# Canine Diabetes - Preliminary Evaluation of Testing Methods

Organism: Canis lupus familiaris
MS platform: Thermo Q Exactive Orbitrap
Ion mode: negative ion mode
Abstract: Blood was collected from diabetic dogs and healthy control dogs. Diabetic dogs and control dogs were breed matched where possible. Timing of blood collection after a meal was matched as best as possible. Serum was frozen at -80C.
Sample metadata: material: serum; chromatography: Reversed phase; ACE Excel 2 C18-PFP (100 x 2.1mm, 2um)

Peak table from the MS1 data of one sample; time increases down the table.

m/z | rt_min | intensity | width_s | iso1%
820.423 | 0.68 | 3.2e5 | 2 | -
566.626 | 0.68 | 3.0e5 | 2 | -
696.568 | 0.68 | 2.9e5 | 2 | -
556.597 | 0.68 | 2.8e5 | 3 | -
626.583 | 0.68 | 2.8e5 | 2 | -
633.594 | 0.68 | 2.7e5 | 1 | -
516.654 | 0.68 | 2.3e5 | 2 | -
575.634 | 0.68 | 2.1e5 | 2 | -
603.615 | 0.68 | 2.0e5 | 1 | -
507.648 | 0.68 | 1.9e5 | 2 | -
663.572 | 0.68 | 1.8e5 | 2 | -
616.553 | 0.68 | 1.6e5 | 2 | -
595.583 | 0.68 | 1.6e5 | 2 | -
625.561 | 0.68 | 1.6e5 | 2 | -
521.692 | 0.68 | 1.5e5 | 2 | -
627.578 | 0.68 | 1.3e5 | 1 | -
872.437 | 0.68 | 1.2e5 | 1 | -
546.654 | 0.68 | 1.0e5 | 2 | -
662.524 | 0.68 | 9.8e4 | 1 | -
549.672 | 0.68 | 9.6e4 | 2 | -
711.498 | 0.68 | 8.3e4 | 1 | -
488.699 | 0.68 | 8.0e4 | 1 | -
586.640 | 0.68 | 7.8e4 | 2 | -
804.454 | 0.68 | 5.0e5 | 2 | -
578.562 | 0.68 | 4.1e5 | 3 | -
574.615 | 0.68 | 3.9e5 | 2 | -
686.539 | 0.68 | 3.7e5 | 2 | 45
580.560 | 0.68 | 2.9e5 | 2 | -
698.565 | 0.68 | 2.5e5 | 2 | -
816.484 | 0.68 | 2.5e5 | 1 | -
830.455 | 0.68 | 2.0e5 | 2 | -
623.564 | 0.68 | 1.7e5 | 2 | -
658.560 | 0.68 | 1.7e5 | 2 | -
605.612 | 0.68 | 1.5e5 | 1 | -
832.447 | 0.68 | 1.4e5 | 2 | -
624.560 | 0.68 | 1.4e5 | 1 | -
756.519 | 0.68 | 1.3e5 | 2 | -
176.962 | 0.68 | 1.2e5 | 2 | -
592.586 | 0.68 | 1.2e5 | 1 | -
586.595 | 0.69 | 4.8e5 | 2 | -
636.612 | 0.69 | 3.5e5 | 2 | 49
800.460 | 0.69 | 2.0e5 | 2 | -
400.738 | 0.69 | 1.7e5 | 2 | -
662.573 | 0.69 | 1.6e5 | 1 | -
657.559 | 0.69 | 1.6e5 | 2 | -
607.586 | 0.69 | 1.4e5 | 2 | -
694.565 | 0.69 | 1.4e5 | 2 | -
594.583 | 0.69 | 1.4e5 | 2 | -
654.536 | 0.69 | 1.3e5 | 1 | -
754.524 | 0.69 | 1.3e5 | 2 | -
691.551 | 0.69 | 1.3e5 | 1 | -
744.495 | 0.69 | 1.3e5 | 2 | -
697.563 | 0.69 | 1.2e5 | 2 | -
659.552 | 0.69 | 1.2e5 | 2 | -
231.099 | 0.69 | 8.0e4 | 2 | -
274.792 | 0.69 | 6.1e5 | 3 | -
234.848 | 0.69 | 5.5e5 | 2 | -
468.679 | 0.69 | 5.2e5 | 2 | -
470.677 | 0.69 | 4.8e5 | 2 | -
410.721 | 0.69 | 4.7e5 | 2 | -
350.765 | 0.69 | 4.6e5 | 2 | -
584.597 | 0.69 | 4.5e5 | 2 | -
354.759 | 0.69 | 4.4e5 | 2 | -
588.593 | 0.69 | 4.3e5 | 2 | -
478.708 | 0.69 | 4.2e5 | 2 | -
420.750 | 0.69 | 3.8e5 | 2 | -
574.567 | 0.69 | 3.4e5 | 3 | -
594.626 | 0.69 | 3.4e5 | 2 | -
472.674 | 0.69 | 3.2e5 | 2 | -
812.485 | 0.69 | 2.9e5 | 2 | -
598.620 | 0.69 | 2.9e5 | 2 | -
536.667 | 0.69 | 2.7e5 | 2 | -
476.712 | 0.69 | 2.6e5 | 2 | -
822.422 | 0.69 | 2.5e5 | 2 | -
422.747 | 0.69 | 2.4e5 | 2 | -
530.634 | 0.69 | 2.3e5 | 2 | -
612.599 | 0.69 | 2.3e5 | 1 | 44
818.422 | 0.69 | 2.3e5 | 2 | -
604.654 | 0.69 | 2.3e5 | 2 | -
584.644 | 0.69 | 2.3e5 | 2 | -
690.533 | 0.69 | 2.3e5 | 2 | -
466.682 | 0.69 | 2.2e5 | 2 | -
546.696 | 0.69 | 2.1e5 | 2 | -
342.779 | 0.69 | 1.9e5 | 2 | -
604.613 | 0.69 | 1.8e5 | 2 | -
599.599 | 0.69 | 1.7e5 | 2 | -
609.627 | 0.69 | 1.7e5 | 2 | -
824.420 | 0.69 | 1.6e5 | 1 | -
526.684 | 0.69 | 1.6e5 | 2 | -
644.550 | 0.69 | 1.5e5 | 2 | -
646.547 | 0.69 | 1.5e5 | 1 | -
652.539 | 0.69 | 1.4e5 | 1 | -
604.567 | 0.69 | 1.4e5 | 2 | -
656.574 | 0.69 | 1.4e5 | 2 | -
541.639 | 0.69 | 1.4e5 | 1 | -
670.559 | 0.69 | 1.3e5 | 1 | -
576.612 | 0.69 | 1.3e5 | 2 | -
637.562 | 0.69 | 1.3e5 | 1 | -
704.504 | 0.69 | 1.2e5 | 1 | -
582.600 | 0.69 | 1.0e5 | 2 | -
702.511 | 0.69 | 1.0e5 | 1 | -
582.556 | 0.69 | 9.9e4 | 2 | -
712.541 | 0.69 | 9.9e4 | 1 | -
676.569 | 0.69 | 9.0e4 | 2 | -
838.488 | 0.69 | 8.4e4 | 1 | -
164.909 | 0.69 | 5.3e5 | 3 | -
362.791 | 0.69 | 4.7e5 | 2 | -
288.769 | 0.69 | 4.1e5 | 3 | -
480.706 | 0.69 | 3.9e5 | 2 | -
412.718 | 0.69 | 3.5e5 | 3 | -
360.794 | 0.69 | 3.4e5 | 2 | -
528.636 | 0.69 | 3.3e5 | 2 | -
538.665 | 0.69 | 2.7e5 | 2 | -
526.638 | 0.69 | 2.7e5 | 2 | -
199.033 | 0.69 | 2.3e5 | 1 | -
306.830 | 0.69 | 2.2e5 | 2 | -
408.724 | 0.69 | 2.0e5 | 2 | -
828.458 | 0.69 | 1.9e5 | 1 | -
279.833 | 0.69 | 1.9e5 | 2 | -
590.589 | 0.69 | 1.8e5 | 1 | -
667.587 | 0.69 | 1.7e5 | 2 | -
602.570 | 0.69 | 1.4e5 | 2 | -
486.740 | 0.69 | 1.4e5 | 2 | -
746.491 | 0.69 | 1.3e5 | 2 | -
643.574 | 0.69 | 1.2e5 | 1 | -
672.553 | 0.69 | 1.1e5 | 1 | -
592.629 | 0.69 | 1.1e5 | 2 | -
534.670 | 0.69 | 1.0e5 | 2 | -
374.817 | 0.69 | 9.4e4 | 2 | -
820.507 | 0.69 | 7.9e4 | 1 | -
596.624 | 0.70 | 4.0e5 | 2 | -
430.779 | 0.70 | 2.2e5 | 3 | -
298.798 | 0.70 | 2.1e5 | 2 | -
418.753 | 0.70 | 2.0e5 | 2 | -
468.725 | 0.70 | 1.6e5 | 2 | -
482.703 | 0.70 | 1.5e5 | 2 | -
540.662 | 0.70 | 1.5e5 | 2 | -
219.877 | 0.70 | 1.1e5 | 2 | -
102.929 | 0.70 | 1.1e5 | 3 | -
302.835 | 0.70 | 6.4e5 | 2 | -
80.916 | 0.70 | 5.8e5 | 1 | -
236.845 | 0.70 | 5.5e5 | 2 | -
364.788 | 0.70 | 2.8e5 | 2 | -
244.877 | 0.70 | 2.7e5 | 3 | -
236.065 | 0.70 | 2.5e5 | 1 | -
370.823 | 0.70 | 2.5e5 | 2 | -
488.737 | 0.70 | 2.3e5 | 3 | -
238.842 | 0.70 | 2.3e5 | 2 | -
148.904 | 0.70 | 2.1e5 | 1 | -
246.874 | 0.70 | 2.0e5 | 3 | -
606.654 | 0.70 | 1.9e5 | 2 | -
654.584 | 0.70 | 1.7e5 | 2 | -
548.693 | 0.70 | 1.7e5 | 2 | -
490.735 | 0.70 | 1.6e5 | 3 | -
432.776 | 0.70 | 1.4e5 | 3 | -
550.776 | 0.70 | 1.2e5 | 2 | -
176.889 | 0.70 | 1.2e5 | 2 | -
544.699 | 0.70 | 9.6e4 | 2 | -
230.811 | 0.70 | 9.4e4 | 2 | -
524.643 | 0.70 | 9.1e4 | 2 | -
161.994 | 0.70 | 5.1e5 | 2 | -
146.906 | 0.70 | 3.2e5 | 1 | -
128.960 | 0.70 | 2.3e5 | 1 | -
120.928 | 0.70 | 2.2e5 | 2 | -
163.991 | 0.70 | 1.8e5 | 1 | -
156.976 | 0.70 | 1.3e5 | 2 | -
226.887 | 0.70 | 1.1e5 | 2 | -
146.947 | 0.71 | 5.0e5 | 2 | -
125.024 | 0.71 | 4.9e5 | 1 | -
85.029 | 0.71 | 3.6e5 | 1 | -
156.028 | 0.71 | 2.3e5 | 1 | -
226.037 | 0.71 | 1.2e5 | 1 | -
796.420 | 0.71 | 6.1e5 | 1 | -
576.566 | 0.71 | 6.0e5 | 3 | -
100.004 | 0.71 | 5.7e5 | 1 | -
792.426 | 0.71 | 5.2e5 | 3 | -
618.549 | 0.71 | 5.1e5 | 1 | 50
810.394 | 0.71 | 4.4e5 | 1 | -
798.414 | 0.71 | 4.1e5 | 3 | -
518.606 | 0.71 | 4.0e5 | 1 | -
458.651 | 0.71 | 3.8e5 | 3 | -
812.393 | 0.71 | 3.6e5 | 2 | -
72.992 | 0.71 | 3.5e5 | 2 | -
520.604 | 0.71 | 3.5e5 | 1 | -
566.582 | 0.71 | 3.4e5 | 1 | -
808.396 | 0.71 | 3.1e5 | 1 | -
790.428 | 0.71 | 2.9e5 | 3 | -
462.646 | 0.71 | 2.8e5 | 3 | -
622.545 | 0.71 | 2.5e5 | 1 | -
814.390 | 0.71 | 2.4e5 | 2 | -
516.609 | 0.71 | 2.4e5 | 1 | -
148.944 | 0.71 | 2.2e5 | 2 | -
508.623 | 0.71 | 2.0e5 | 1 | -
286.843 | 0.71 | 1.9e5 | 1 | -
674.512 | 0.71 | 1.9e5 | 1 | -
404.686 | 0.71 | 1.8e5 | 3 | -
190.038 | 0.71 | 1.8e5 | 1 | -
130.051 | 0.71 | 1.7e5 | 4 | -
196.834 | 0.71 | 1.5e5 | 1 | -
464.642 | 0.71 | 1.4e5 | 2 | -
572.572 | 0.71 | 1.3e5 | 2 | -
456.654 | 0.71 | 1.3e5 | 2 | -
692.481 | 0.71 | 1.3e5 | 1 | -
440.679 | 0.71 | 6.1e5 | 1 | -
506.626 | 0.71 | 5.7e5 | 1 | -
156.878 | 0.71 | 5.4e5 | 3 | -
402.689 | 0.71 | 5.0e5 | 1 | -
498.638 | 0.71 | 4.9e5 | 1 | -
678.504 | 0.71 | 4.7e5 | 1 | -
460.648 | 0.71 | 4.7e5 | 3 | -
448.668 | 0.71 | 4.6e5 | 1 | -
676.507 | 0.71 | 4.3e5 | 1 | -
400.692 | 0.71 | 4.0e5 | 2 | -
132.868 | 0.71 | 3.7e5 | 2 | -
680.502 | 0.71 | 3.2e5 | 1 | -
390.709 | 0.71 | 3.0e5 | 1 | -
346.728 | 0.71 | 2.1e5 | 3 | -
398.695 | 0.71 | 1.7e5 | 1 | -
634.525 | 0.71 | 1.7e5 | 1 | -
636.519 | 0.71 | 1.5e5 | 2 | -
342.733 | 0.72 | 5.9e5 | 3 | -
344.731 | 0.72 | 4.8e5 | 3 | -
475.753 | 0.72 | 4.6e5 | 1 | -
492.813 | 0.72 | 4.5e5 | 1 | -
473.756 | 0.72 | 4.2e5 | 1 | -
272.992 | 0.72 | 4.2e5 | 1 | -
332.751 | 0.72 | 4.2e5 | 1 | -
211.079 | 0.72 | 4.0e5 | 1 | -
164.836 | 0.72 | 3.7e5 | 1 | -
340.737 | 0.72 | 3.4e5 | 3 | -
140.872 | 0.72 | 3.1e5 | 2 | -
274.989 | 0.72 | 2.8e5 | 1 | -
471.760 | 0.72 | 2.7e5 | 1 | -
148.062 | 0.72 | 2.6e5 | 1 | -
610.729 | 0.72 | 2.2e5 | 1 | -
622.743 | 0.72 | 2.1e5 | 1 | -
382.956 | 0.72 | 2.1e5 | 1 | -
498.805 | 0.72 | 2.0e5 | 1 | -
330.949 | 0.72 | 5.9e5 | 1 | -
494.811 | 0.72 | 5.8e5 | 1 | -
434.854 | 0.72 | 5.7e5 | 1 | -
376.897 | 0.72 | 5.4e5 | 1 | -
438.850 | 0.72 | 5.3e5 | 1 | -
413.800 | 0.72 | 5.2e5 | 1 | -
417.794 | 0.72 | 5.0e5 | 1 | -
224.819 | 0.72 | 4.8e5 | 3 | -
338.963 | 0.72 | 4.7e5 | 1 | -
301.877 | 0.72 | 4.6e5 | 1 | -
552.769 | 0.72 | 4.5e5 | 1 | -
228.813 | 0.72 | 4.2e5 | 3 | -
289.020 | 0.72 | 4.1e5 | 1 | -
264.972 | 0.72 | 4.1e5 | 1 | -
554.765 | 0.72 | 4.1e5 | 1 | -
322.932 | 0.72 | 3.9e5 | 1 | -
496.807 | 0.72 | 3.9e5 | 1 | -
326.995 | 0.72 | 3.5e5 | 1 | -
249.953 | 0.72 | 3.3e5 | 1 | -
233.024 | 0.72 | 3.1e5 | 2 | -
243.918 | 0.72 | 3.0e5 | 1 | -
384.954 | 0.72 | 3.0e5 | 1 | -
286.059 | 0.72 | 2.7e5 | 2 | -
234.999 | 0.72 | 2.7e5 | 1 | -
533.712 | 0.72 | 2.2e5 | 1 | -
444.882 | 0.72 | 2.2e5 | 1 | -
215.357 | 0.72 | 6.3e5 | 1 | -
79.957 | 0.72 | 5.5e5 | 1 | -
380.890 | 0.72 | 3.5e5 | 1 | -
170.855 | 0.72 | 3.3e5 | 1 | -
146.059 | 0.72 | 3.1e5 | 2 | -
231.063 | 0.72 | 3.0e5 | 1 | -
340.960 | 0.72 | 2.8e5 | 1 | -
307.912 | 0.72 | 2.8e5 | 1 | -
291.019 | 0.72 | 2.5e5 | 1 | -
332.947 | 0.73 | 5.6e5 | 1 | -
182.950 | 0.73 | 5.4e5 | 1 | -
328.965 | 0.73 | 4.9e5 | 1 | -
219.044 | 0.73 | 3.9e5 | 3 | -
350.016 | 0.73 | 3.3e5 | 1 | -
157.009 | 0.73 | 3.0e5 | 3 | -
283.001 | 0.73 | 5.4e5 | 2 | -
357.104 | 0.73 | 3.1e5 | 2 | -
207.982 | 0.73 | 1.4e5 | 3 | -
393.081 | 0.73 | 4.8e5 | 1 | -
141.019 | 0.73 | 3.9e5 | 3 | -
275.054 | 0.73 | 3.5e5 | 2 | -
283.058 | 0.73 | 2.9e5 | 1 | -
132.030 | 0.73 | 5.8e5 | 2 | -
130.999 | 0.73 | 5.7e5 | 1 | -
99.008 | 0.73 | 5.0e5 | 2 | -
146.994 | 0.73 | 4.2e5 | 1 | -
205.035 | 0.73 | 3.4e5 | 2 | -
355.088 | 0.73 | 2.9e5 | 2 | -
231.010 | 0.73 | 2.2e5 | 3 | -
115.040 | 0.73 | 1.3e5 | 3 | -
219.014 | 0.74 | 6.0e5 | 2 | -
100.016 | 0.74 | 5.4e5 | 3 | -
142.998 | 0.74 | 5.2e5 | 2 | -
127.004 | 0.74 | 4.2e5 | 1 | -
111.009 | 0.74 | 3.2e5 | 1 | -
160.038 | 0.74 | 3.2e5 | 2 | -
222.033 | 0.74 | 3.2e5 | 2 | -
196.014 | 0.74 | 3.1e5 | 2 | -
247.022 | 0.74 | 3.1e5 | 1 | -
357.060 | 0.74 | 3.0e5 | 1 | -
174.017 | 0.74 | 1.6e5 | 1 | -
186.988 | 0.74 | 1.6e5 | 2 | -
128.983 | 0.74 | 1.6e5 | 2 | -
147.066 | 0.74 | 1.5e5 | 3 | -
250.993 | 0.74 | 1.4e5 | 2 | -
152.019 | 0.74 | 1.1e5 | 2 | -
105.019 | 0.74 | 1.0e5 | 2 | -
162.041 | 0.74 | 3.9e5 | 1 | -
205.000 | 0.74 | 3.8e5 | 1 | -
116.011 | 0.74 | 1.0e5 | 1 | -
167.997 | 0.75 | 6.0e5 | 2 | -
152.996 | 0.75 | 5.9e5 | 3 | -
365.090 | 0.75 | 5.7e5 | 2 | -
409.080 | 0.75 | 3.4e5 | 2 | -
261.037 | 0.75 | 2.5e5 | 1 | -
130.023 | 0.75 | 2.4e5 | 1 | -
364.093 | 0.75 | 1.0e5 | 1 | -
397.080 | 0.75 | 9.2e4 | 2 | -
381.085 | 0.75 | 6.2e5 | 1 | -
71.013 | 0.75 | 6.0e5 | 1 | -
410.099 | 0.75 | 5.0e5 | 1 | -
217.362 | 0.75 | 3.7e5 | 1 | -
216.693 | 0.75 | 3.6e5 | 3 | -
168.981 | 0.75 | 3.3e5 | 2 | -
94.980 | 0.75 | 3.0e5 | 3 | -
347.079 | 0.75 | 2.4e5 | 1 | -
270.055 | 0.75 | 2.4e5 | 3 | -
306.100 | 0.75 | 2.2e5 | 1 | -
84.951 | 0.75 | 1.4e5 | 3 | -
455.087 | 0.75 | 9.2e4 | 2 | -
74.024 | 0.75 | 8.5e4 | 3 | -
403.081 | 0.75 | 6.0e5 | 1 | -
156.895 | 0.75 | 5.3e5 | 3 | -
240.033 | 0.75 | 4.7e5 | 2 | -
140.986 | 0.75 | 4.0e5 | 3 | -
187.038 | 0.75 | 3.6e5 | 2 | -
447.033 | 0.75 | 3.4e5 | 1 | -
136.007 | 0.75 | 2.8e5 | 2 | -
405.080 | 0.75 | 2.2e5 | 1 | -
447.099 | 0.75 | 2.1e5 | 2 | -
546.172 | 0.75 | 2.0e5 | 1 | -
402.086 | 0.75 | 1.1e5 | 1 | -
554.159 | 0.76 | 4.7e5 | 1 | -
305.054 | 0.76 | 3.1e5 | 3 | -
449.031 | 0.76 | 3.1e5 | 1 | -
125.991 | 0.76 | 2.1e5 | 3 | -
301.003 | 0.76 | 2.1e5 | 2 | -
204.057 | 0.76 | 2.0e5 | 1 | -
185.003 | 0.76 | 2.0e5 | 2 | -
205.083 | 0.76 | 1.9e5 | 3 | -
352.028 | 0.76 | 1.9e5 | 2 | -
313.042 | 0.76 | 3.3e5 | 2 | -
379.069 | 0.76 | 3.0e5 | 2 | -
350.031 | 0.76 | 3.0e5 | 2 | -
206.002 | 0.76 | 2.8e5 | 2 | -
274.025 | 0.76 | 2.3e5 | 1 | -
167.013 | 0.76 | 2.2e5 | 3 | -
146.867 | 0.76 | 2.1e5 | 1 | -
321.044 | 0.76 | 2.0e5 | 1 | -
252.066 | 0.76 | 1.7e5 | 2 | -
380.088 | 0.76 | 1.7e5 | 2 | -
337.094 | 0.76 | 1.4e5 | 2 | -
321.028 | 0.76 | 1.2e5 | 1 | -
465.087 | 0.76 | 1.1e5 | 1 | -
249.042 | 0.76 | 9.7e4 | 1 | -
351.074 | 0.76 | 6.0e5 | 2 | -
457.101 | 0.76 | 5.3e5 | 1 | -
352.094 | 0.76 | 4.2e5 | 2 | -
126.995 | 0.76 | 2.4e5 | 3 | -
288.053 | 0.76 | 2.0e5 | 1 | -
250.093 | 0.76 | 2.0e5 | 1 | -
293.032 | 0.76 | 1.8e5 | 2 | -
511.128 | 0.76 | 1.7e5 | 1 | -
178.815 | 0.77 | 2.3e5 | 2 | -
170.997 | 0.77 | 2.3e5 | 2 | -
114.984 | 0.77 | 1.9e5 | 2 | -
262.073 | 0.77 | 1.8e5 | 2 | -
144.869 | 0.77 | 1.8e5 | 4 | -
203.984 | 0.77 | 1.6e5 | 2 | -
222.765 | 0.77 | 1.4e5 | 1 | -
128.035 | 0.77 | 4.1e5 | 3 | -
307.047 | 0.77 | 3.0e5 | 2 | -
225.986 | 0.77 | 2.6e5 | 3 | -
321.063 | 0.77 | 2.1e5 | 1 | -
172.073 | 0.77 | 2.0e5 | 2 | -
297.074 | 0.77 | 1.8e5 | 1 | -
302.006 | 0.77 | 1.7e5 | 1 | -
263.020 | 0.77 | 1.7e5 | 1 | -
503.143 | 0.77 | 1.6e5 | 2 | -
300.009 | 0.77 | 1.4e5 | 1 | -
162.049 | 0.77 | 1.3e5 | 5 | -
256.059 | 0.77 | 6.4e5 | 4 | -
309.063 | 0.77 | 3.5e5 | 2 | -
223.994 | 0.77 | 3.2e5 | 2 | -
171.041 | 0.77 | 2.3e5 | 2 | -
303.002 | 0.77 | 1.6e5 | 2 | -
